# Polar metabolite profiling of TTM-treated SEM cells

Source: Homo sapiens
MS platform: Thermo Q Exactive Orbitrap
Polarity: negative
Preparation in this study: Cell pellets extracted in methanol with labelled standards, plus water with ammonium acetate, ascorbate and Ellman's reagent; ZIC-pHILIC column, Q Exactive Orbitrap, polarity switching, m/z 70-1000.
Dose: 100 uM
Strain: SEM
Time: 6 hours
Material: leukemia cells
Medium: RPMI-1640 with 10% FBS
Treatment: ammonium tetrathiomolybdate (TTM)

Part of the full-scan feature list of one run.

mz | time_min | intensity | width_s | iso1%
439.072 | 11.19 | 2.3e5 | 9 | -
303.083 | 11.21 | 9.6e5 | 9 | -
189.004 | 11.21 | 3.3e5 | 17 | -
235.170 | 11.21 | 2.8e5 | 16 | -
385.099 | 11.23 | 4.7e5 | 22 | -
404.083 | 11.23 | 2.6e5 | 20 | -
101.004 | 11.25 | 4.0e5 | 10 | -
285.072 | 11.25 | 3.1e5 | 14 | -
322.077 | 11.25 | 2.2e5 | 19 | -
206.030 | 11.26 | 1.6e6 | 16 | -
303.999 | 11.26 | 1.3e6 | 10 | -
262.024 | 11.26 | 1.1e6 | 31 | -
366.067 | 11.26 | 8.2e5 | 31 | -
446.953 | 11.26 | 6.1e5 | 13 | -
360.057 | 11.26 | 4.6e5 | 16 | -
319.011 | 11.26 | 4.3e5 | 19 | -
264.024 | 11.26 | 3.7e5 | 35 | -
403.032 | 11.26 | 2.7e5 | 17 | -
383.083 | 11.26 | 2.4e5 | 15 | -
368.976 | 11.28 | 1.7e6 | 14 | 14
134.046 | 11.28 | 1.1e6 | 10 | -
144.995 | 11.28 | 7.4e5 | 14 | -
184.985 | 11.28 | 6.7e5 | 17 | -
219.031 | 11.28 | 6.3e5 | 17 | -
333.026 | 11.28 | 3.6e5 | 12 | -
402.010 | 11.28 | 2.6e5 | 14 | -
469.063 | 11.28 | 2.5e5 | 20 | -
202.035 | 11.28 | 2.4e5 | 19 | -
118.993 | 11.30 | 2.7e6 | 5 | -
119.002 | 11.30 | 2.1e6 | 14 | -
118.992 | 11.30 | 7.0e5 | 13 | -
304.011 | 11.30 | 4.6e5 | 13 | -
119.005 | 11.30 | 4.5e5 | 16 | -
118.990 | 11.30 | 3.7e5 | 13 | -
281.960 | 11.30 | 3.2e5 | 7 | -
270.958 | 11.30 | 2.5e5 | 8 | -
363.995 | 11.30 | 2.5e5 | 38 | -
314.948 | 11.30 | 2.4e5 | 10 | -
263.021 | 11.32 | 3.6e6 | 36 | -
202.004 | 11.32 | 8.9e5 | 13 | -
158.014 | 11.32 | 6.4e5 | 14 | -
239.004 | 11.32 | 5.7e5 | 19 | -
350.966 | 11.32 | 2.3e5 | 10 | -
159.010 | 11.34 | 2.5e6 | 14 | -
101.005 | 11.34 | 1.4e6 | 13 | -
192.981 | 11.34 | 1.2e6 | 13 | -
140.980 | 11.34 | 6.7e5 | 16 | -
260.986 | 11.34 | 6.6e5 | 12 | -
262.949 | 11.34 | 5.4e5 | 8 | -
100.008 | 11.34 | 4.3e5 | 12 | -
404.937 | 11.34 | 2.6e5 | 6 | -
143.998 | 11.34 | 2.2e5 | 10 | -
349.002 | 11.36 | 5.4e5 | 14 | -
74.001 | 11.36 | 3.8e5 | 14 | -
116.035 | 11.36 | 3.5e5 | 19 | -
246.061 | 11.36 | 2.2e5 | 22 | -
365.034 | 11.38 | 2.2e5 | 17 | -
335.073 | 11.40 | 2.0e6 | 15 | 12
118.995 | 11.40 | 1.8e6 | 11 | -
201.004 | 11.40 | 1.5e6 | 18 | -
300.036 | 11.40 | 1.1e6 | 15 | -
365.016 | 11.40 | 9.5e5 | 23 | -
247.003 | 11.40 | 7.9e5 | 6 | -
119.034 | 11.40 | 4.3e5 | 16 | -
258.025 | 11.40 | 4.1e5 | 33 | -
247.007 | 11.40 | 4.0e5 | 18 | -
119.008 | 11.40 | 3.4e5 | 13 | -
152.035 | 11.40 | 2.8e5 | 15 | -
364.020 | 11.40 | 2.7e5 | 29 | -
154.942 | 11.40 | 2.5e5 | 22 | -
237.003 | 11.40 | 2.5e5 | 14 | -
326.051 | 11.40 | 2.3e5 | 14 | -
252.998 | 11.42 | 5.7e5 | 19 | -
236.970 | 11.42 | 3.3e5 | 13 | -
374.072 | 11.42 | 3.0e5 | 50 | -
127.040 | 11.42 | 2.5e5 | 23 | -
436.914 | 11.42 | 2.4e5 | 9 | -
239.040 | 11.42 | 2.3e5 | 19 | -
439.072 | 11.42 | 2.2e5 | 20 | -
116.983 | 11.44 | 1.4e6 | 16 | -
292.067 | 11.44 | 7.1e5 | 14 | -
259.022 | 11.44 | 3.3e5 | 8 | -
292.036 | 11.44 | 3.1e5 | 15 | -
344.008 | 11.44 | 2.7e5 | 7 | -
453.088 | 11.44 | 2.3e5 | 29 | -
290.020 | 11.46 | 1.1e6 | 17 | -
343.030 | 11.46 | 9.6e5 | 14 | -
351.056 | 11.46 | 7.8e5 | 35 | -
293.032 | 11.46 | 7.7e5 | 20 | -
212.020 | 11.46 | 7.3e5 | 12 | -
306.054 | 11.46 | 5.1e5 | 15 | -
375.037 | 11.46 | 4.1e5 | 30 | -
364.032 | 11.46 | 3.2e5 | 17 | -
330.046 | 11.46 | 2.5e5 | 11 | -
463.072 | 11.46 | 2.2e5 | 12 | -
334.046 | 11.48 | 2.3e6 | 16 | -
359.073 | 11.48 | 4.3e5 | 12 | -
286.056 | 11.48 | 2.9e5 | 43 | -
188.020 | 11.48 | 2.6e5 | 21 | -
199.990 | 11.48 | 2.5e5 | 26 | -
356.043 | 11.48 | 2.4e5 | 14 | -
348.057 | 11.50 | 4.9e5 | 19 | -
144.030 | 11.50 | 3.1e5 | 28 | -
316.011 | 11.50 | 2.3e5 | 5 | -
345.046 | 11.52 | 1.8e6 | 14 | 12
424.041 | 11.52 | 1.5e6 | 11 | -
336.046 | 11.52 | 1.1e6 | 14 | -
407.027 | 11.52 | 8.4e5 | 11 | -
439.033 | 11.52 | 6.9e5 | 8 | -
394.031 | 11.52 | 5.0e5 | 15 | -
465.068 | 11.52 | 3.4e5 | 30 | -
440.997 | 11.52 | 2.5e5 | 13 | -
497.058 | 11.54 | 4.8e5 | 6 | -
383.063 | 11.54 | 3.3e5 | 12 | -
230.975 | 11.54 | 2.9e5 | 14 | -
284.040 | 11.54 | 2.4e5 | 13 | -
261.061 | 11.54 | 2.4e5 | 15 | -
157.050 | 11.54 | 2.3e5 | 16 | -
110.991 | 11.54 | 2.3e5 | 33 | -
395.027 | 11.56 | 2.1e6 | 14 | 15
381.048 | 11.56 | 1.2e6 | 11 | -
426.057 | 11.56 | 1.1e6 | 13 | -
441.049 | 11.56 | 9.0e5 | 15 | -
396.046 | 11.56 | 8.6e5 | 13 | -
301.056 | 11.56 | 5.5e5 | 32 | -
364.051 | 11.56 | 4.9e5 | 30 | -
417.051 | 11.56 | 4.0e5 | 8 | -
495.042 | 11.56 | 3.8e5 | 8 | -
406.030 | 11.56 | 2.7e5 | 15 | -
448.969 | 11.56 | 2.5e5 | 8 | -
268.038 | 11.56 | 2.5e5 | 9 | -
380.051 | 11.56 | 2.5e5 | 16 | -
303.999 | 11.58 | 2.6e6 | 10 | -
397.043 | 11.58 | 2.5e6 | 15 | 15
87.009 | 11.58 | 1.4e6 | 26 | -
161.026 | 11.58 | 9.2e5 | 10 | -
367.032 | 11.58 | 8.2e5 | 16 | -
352.981 | 11.58 | 5.7e5 | 12 | -
180.023 | 11.58 | 4.9e5 | 27 | -
353.053 | 11.58 | 4.3e5 | 35 | -
237.999 | 11.58 | 3.3e5 | 15 | -
212.952 | 11.58 | 2.9e5 | 12 | -
439.020 | 11.58 | 2.8e5 | 9 | -
450.088 | 11.58 | 2.8e5 | 30 | -
235.170 | 11.58 | 2.2e5 | 21 | -
328.927 | 11.60 | 3.5e6 | 13 | 11
100.988 | 11.60 | 1.3e6 | 14 | -
134.975 | 11.60 | 7.5e5 | 13 | -
443.013 | 11.60 | 6.7e5 | 14 | -
113.024 | 11.60 | 6.7e5 | 16 | -
338.966 | 11.60 | 5.4e5 | 13 | -
206.960 | 11.60 | 5.1e5 | 14 | -
320.958 | 11.60 | 3.8e5 | 5 | -
158.009 | 11.60 | 3.2e5 | 9 | -
318.979 | 11.60 | 2.9e5 | 8 | -
162.004 | 11.60 | 2.5e5 | 12 | -
160.030 | 11.60 | 2.5e5 | 11 | -
147.030 | 11.61 | 3.2e6 | 27 | -
216.979 | 11.61 | 1.6e6 | 12 | -
245.010 | 11.61 | 1.0e6 | 12 | -
232.014 | 11.61 | 9.8e5 | 16 | -
235.026 | 11.61 | 9.6e5 | 16 | -
276.072 | 11.61 | 8.7e5 | 15 | -
323.006 | 11.61 | 5.3e5 | 11 | -
260.009 | 11.61 | 4.7e5 | 10 | -
144.945 | 11.61 | 3.7e5 | 26 | -
81.046 | 11.61 | 3.5e5 | 113 | -
191.036 | 11.61 | 2.7e5 | 19 | -
333.082 | 11.61 | 2.4e5 | 36 | -
322.971 | 11.63 | 2.8e6 | 14 | 10
300.913 | 11.63 | 2.6e6 | 13 | -
290.947 | 11.63 | 2.5e6 | 15 | 16
226.932 | 11.63 | 1.7e6 | 15 | -
336.057 | 11.63 | 1.3e6 | 37 | 23
340.981 | 11.63 | 9.4e5 | 18 | -
84.009 | 11.63 | 8.7e5 | 252 | -
149.954 | 11.63 | 8.0e5 | 18 | -
150.951 | 11.63 | 6.3e5 | 14 | -
410.990 | 11.63 | 6.1e5 | 13 | -
165.033 | 11.63 | 4.5e5 | 15 | -
215.983 | 11.63 | 4.1e5 | 11 | -
149.958 | 11.63 | 3.3e5 | 18 | -
392.976 | 11.63 | 3.0e5 | 9 | -
105.936 | 11.63 | 2.9e5 | 18 | -
299.915 | 11.65 | 3.1e6 | 16 | 31
276.004 | 11.65 | 1.9e6 | 13 | -
418.959 | 11.65 | 1.1e6 | 14 | 14
110.970 | 11.65 | 9.7e5 | 34 | -
114.984 | 11.65 | 6.2e5 | 14 | -
310.971 | 11.65 | 4.8e5 | 13 | -
611.145 | 11.65 | 4.0e5 | 14 | -
308.062 | 11.65 | 3.9e5 | 39 | -
244.014 | 11.65 | 3.8e5 | 11 | -
150.959 | 11.65 | 3.1e5 | 18 | -
166.965 | 11.65 | 3.0e5 | 11 | -
292.960 | 11.65 | 2.8e5 | 9 | -
221.939 | 11.67 | 3.3e6 | 16 | -
203.983 | 11.67 | 1.7e6 | 13 | -
128.968 | 11.67 | 1.4e6 | 18 | 15
261.005 | 11.67 | 1.3e6 | 19 | -
